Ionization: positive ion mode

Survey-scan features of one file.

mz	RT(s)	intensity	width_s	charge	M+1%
790.269	230	2.0e2	2	-	-
226.077	230	2.0e2	4	-	-
827.163	230	1.9e2	3	1	43
795.221	230	1.9e2	4	-	-
411.080	230	1.8e2	4	1	23
607.134	230	1.7e2	2	2	73
399.113	233	9.9e2	3	1	21
237.064	233	8.7e2	3	1	14
160.073	233	5.1e2	3	1	14
532.988	233	2.3e2	3	1	25
877.187	233	1.8e2	2	1	56
193.122	235	4.5e2	3	-	-
404.148	238	4.2e2	3	1	22
225.071	238	3.6e2	3	1	14
440.034	238	2.1e2	3	-	-
611.154	239	1.9e2	3	1	37
207.135	241	3.6e2	3	-	-
1343.342	250	2.3e2	4	1	63
595.155	256	1.7e3	3	1	32
433.104	256	3.2e2	4	1	24
236.176	260	5.5e2	3	-	-
235.551	260	1.9e2	2	-	-
399.114	268	2.6e2	3	1	19
799.331	268	1.9e2	5	1	48
160.074	268	2.9e2	4	-	-
237.065	268	2.7e2	3	-	-
579.162	276	1.0e3	4	1	29
433.104	276	5.8e2	4	1	26
512.198	293	1.6e2	4	1	27
705.116	293	2.5e2	5	1	42
207.048	294	1.5e3	3	-	-
1075.154	294	7.6e2	4	1	43
340.070	294	6.7e2	5	-	-
735.075	294	5.5e2	5	1	40
208.068	294	5.1e2	5	1	18
1045.190	294	3.6e2	4	-	-
341.078	294	3.5e2	4	1	21
698.182	294	3.2e2	4	1	43
1415.235	294	3.1e2	5	1	68
1074.145	294	3.0e2	4	-	-
175.036	294	2.5e2	5	1	15
323.071	294	2.3e2	4	-	-
225.073	294	2.2e2	4	-	-
325.051	294	2.1e2	9	1	23
207.476	294	1.9e2	3	-	-
703.141	294	1.7e2	5	1	49
647.114	294	1.3e3	4	1	36
703.130	294	1.8e2	4	1	46
207.413	295	2.1e2	4	-	-
207.053	298	1.2e3	5	-	-
358.105	298	4.9e2	4	1	20
734.069	299	2.3e2	4	-	-
435.016	299	2.9e2	5	-	-
395.000	299	2.2e2	5	1	25
222.094	313	4.9e2	5	-	-
384.143	313	3.4e2	5	1	19
437.054	313	2.6e2	5	1	32
575.165	325	8.6e2	6	1	32
369.111	343	2.1e2	8	1	27
236.108	354	7.4e2	8	1	17
398.158	354	4.6e2	8	1	23
451.070	354	3.1e2	8	1	35
532.036	354	1.9e2	9	1	26
158.959	406	2.5e2	360	-	-
418.215	534	2.6e2	35	1	26
105.068	534	1.7e2	18	-	-
387.170	535	1.3e3	21	1	29
404.199	535	2.4e2	10	-	-
282.272	898	4.4e2	15	1	25
111.014	910	9.3e2	118	-	-
112.013	910	5.5e2	56	-	-
621.260	910	2.7e2	10	1	35
141.982	910	1.7e2	48	-	-
100.507	918	2.8e2	45	-	-
143.959	918	1.6e2	61	-	-
111.520	920	1.9e2	47	-	-
139.986	921	2.9e2	57	-	-
184.983	922	2.4e2	87	-	-
440.361	931	1.6e2	5	-	-
510.477	935	1.7e2	14	-	-
550.519	937	1.6e2	16	-	-
496.467	937	1.6e2	6	1	51
454.380	938	1.6e2	6	-	-
552.533	941	1.7e2	15	-	-
564.530	941	1.5e2	16	-	-
572.459	942	1.8e2	12	-	-
570.455	943	1.8e2	51	-	-
534.485	944	1.7e2	17	-	-
482.425	947	2.2e2	19	-	-
475.394	947	1.6e2	51	-	-
496.469	947	1.6e2	4	-	-
522.486	947	1.8e2	51	-	-
538.518	947	1.7e2	22	1	49
536.503	948	2.0e2	23	-	-
564.536	948	1.9e2	9	-	-
550.516	949	2.0e2	17	-	-
562.514	949	1.8e2	49	-	-
548.499	949	1.9e2	50	-	-
564.524	951	2.0e2	5	-	-
526.427	951	1.7e2	7	-	-
520.471	951	1.6e2	45	-	-
536.500	951	2.0e2	20	-	-
572.454	951	2.0e2	9	-	-
395.216	951	1.7e2	9	-	-
578.541	952	1.6e2	8	-	-
508.466	953	1.6e2	52	-	-
408.920	953	1.6e2	6	-	-
440.356	954	2.0e2	26	-	-
496.459	954	1.8e2	15	-	-
521.464	954	1.7e2	34	-	-
572.430	954	1.7e2	5	-	-
576.534	954	1.5e2	10	-	-
534.478	955	1.8e2	12	-	-
535.474	955	1.6e2	11	-	-
547.469	955	1.6e2	4	-	-
475.383	956	1.7e2	12	-	-
482.421	956	2.0e2	8	-	-
489.401	957	1.6e2	9	-	-
564.530	958	1.8e2	38	-	-
526.421	959	1.7e2	11	-	-
519.449	959	1.7e2	37	-	-
529.417	959	1.6e2	3	-	-
538.513	959	1.8e2	9	-	-
576.527	959	1.8e2	61	-	-
510.479	960	1.7e2	4	-	-
522.477	960	1.6e2	5	-	-
552.531	960	1.9e2	17	-	-
440.353	961	2.1e2	6	-	-
468.400	961	1.7e2	8	-	-
548.499	961	1.6e2	10	-	-
484.378	962	2.3e2	53	-	-
284.288	963	2.2e2	9	-	-
570.461	963	2.0e2	11	-	-
454.379	963	1.7e2	13	-	-
534.484	963	1.6e2	6	-	-
614.488	963	2.2e2	16	-	-
465.400	963	1.7e2	7	-	-
423.348	963	1.6e2	42	-	-
538.517	964	1.7e2	13	-	-
310.303	965	5.7e2	8	1	25
524.497	966	2.0e2	36	1	51
532.437	966	1.9e2	7	-	-
570.454	966	1.9e2	19	-	-
454.377	966	1.8e2	9	-	-
465.393	966	1.7e2	6	-	-
521.459	966	1.6e2	10	-	-
545.463	967	1.5e2	4	-	-
550.515	968	1.9e2	33	-	-
489.395	968	1.8e2	13	-	-
545.455	968	1.7e2	15	-	-
522.483	968	1.6e2	15	-	-
529.423	968	1.9e2	36	-	-
493.433	968	1.7e2	27	-	-
549.485	969	1.9e2	11	-	-
580.557	969	1.6e2	15	-	-
487.378	969	1.6e2	12	-	-
447.355	970	1.6e2	16	-	-
440.356	970	2.4e2	18	-	-
604.549	970	1.5e2	16	-	-
535.472	971	1.7e2	6	-	-
523.472	971	1.6e2	4	-	-
507.447	971	1.6e2	26	-	-
578.544	971	1.8e2	40	-	-
496.448	971	1.6e2	8	-	-
552.529	972	1.7e2	18	-	-
463.384	972	1.7e2	45	-	-
491.418	972	1.6e2	52	-	-
445.324	973	1.7e2	66	-	-
503.412	973	1.8e2	37	-	-
336.317	973	1.7e2	5	-	-
566.547	974	1.8e2	27	-	-
465.395	975	1.9e2	21	-	-
454.375	975	1.8e2	20	-	-
535.470	975	1.8e2	9	-	-
563.490	975	1.7e2	7	-	-
521.457	975	1.7e2	9	-	-
592.567	975	1.6e2	13	-	-
570.454	976	2.0e2	9	-	-
489.393	976	1.7e2	20	-	-
619.523	976	1.7e2	4	-	-
547.476	976	1.7e2	15	-	-
601.491	976	1.6e2	6	-	-
608.574	976	1.5e2	4	-	-
479.414	977	1.6e2	32	-	-
557.452	977	1.5e2	19	-	-
548.489	977	1.8e2	7	-	-
538.509	977	1.6e2	8	-	-
614.491	978	2.1e2	11	-	-
572.449	978	2.1e2	10	-	-
628.183	978	1.9e2	5	1	62
536.492	978	1.7e2	6	-	-
562.508	978	1.6e2	5	-	-
549.482	980	1.6e2	5	-	-
594.563	980	1.6e2	9	-	-
570.461	981	2.0e2	3	-	-
607.279	982	1.9e3	5	1	40
454.368	982	1.7e2	5	-	-
455.377	982	1.5e2	3	-	-
606.274	982	6.2e2	5	-	-
491.411	982	1.7e2	19	-	-
